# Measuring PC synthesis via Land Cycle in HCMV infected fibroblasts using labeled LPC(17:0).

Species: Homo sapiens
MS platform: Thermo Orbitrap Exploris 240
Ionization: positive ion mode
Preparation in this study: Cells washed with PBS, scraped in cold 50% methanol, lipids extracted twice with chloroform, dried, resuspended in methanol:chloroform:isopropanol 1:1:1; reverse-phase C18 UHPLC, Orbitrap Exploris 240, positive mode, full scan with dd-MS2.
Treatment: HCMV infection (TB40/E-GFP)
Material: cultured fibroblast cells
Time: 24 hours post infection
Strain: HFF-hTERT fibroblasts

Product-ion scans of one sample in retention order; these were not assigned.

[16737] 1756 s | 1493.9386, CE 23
strong (>30%): 199.7906 213.1286 328.9995 629.8333 949.2557 1134.6604 1263.4055 1268.9536

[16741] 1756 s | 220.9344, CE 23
strong (>30%): 90.9766
medium (5-30%): 216.1817

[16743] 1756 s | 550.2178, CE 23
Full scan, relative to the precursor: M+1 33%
strong (>30%): 63.9004 217.0186 217.0320 278.7978 292.2580 405.9525 464.9341

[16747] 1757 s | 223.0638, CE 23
strong (>30%): 223.0639
medium (5-30%): 69.0626 75.0559

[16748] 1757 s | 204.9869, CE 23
strong (>30%): 204.9870
medium (5-30%): 88.9781

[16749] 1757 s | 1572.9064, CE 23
strong (>30%): 199.1194 202.0887 222.2456 944.3733 1074.4352 1102.8610 1226.9154

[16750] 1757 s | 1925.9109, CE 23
strong (>30%): 154.0524 159.3766 202.0888 229.2424 242.8866 272.0125 288.1443 302.0752 346.8903 497.1720 990.1979 1587.1631

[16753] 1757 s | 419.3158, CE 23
strong (>30%): 96.1202 226.8631 237.8668 317.0289 414.3292

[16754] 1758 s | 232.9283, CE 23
strong (>30%): 66.9414 69.8488 83.7944 85.5825 89.4796 206.7101 225.5330

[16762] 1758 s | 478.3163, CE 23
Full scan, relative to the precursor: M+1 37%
strong (>30%): 64.9590 200.0070 236.2984 257.7300 284.1090 311.3591

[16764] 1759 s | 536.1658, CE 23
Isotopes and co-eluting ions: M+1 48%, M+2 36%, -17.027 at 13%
strong (>30%): 299.0616
medium (5-30%): 248.7932 281.0519 327.9626 372.9329 395.2319 409.6570 418.1046 503.1049

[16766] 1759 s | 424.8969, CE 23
strong (>30%): 57.9320 97.1277 163.0322 167.1626
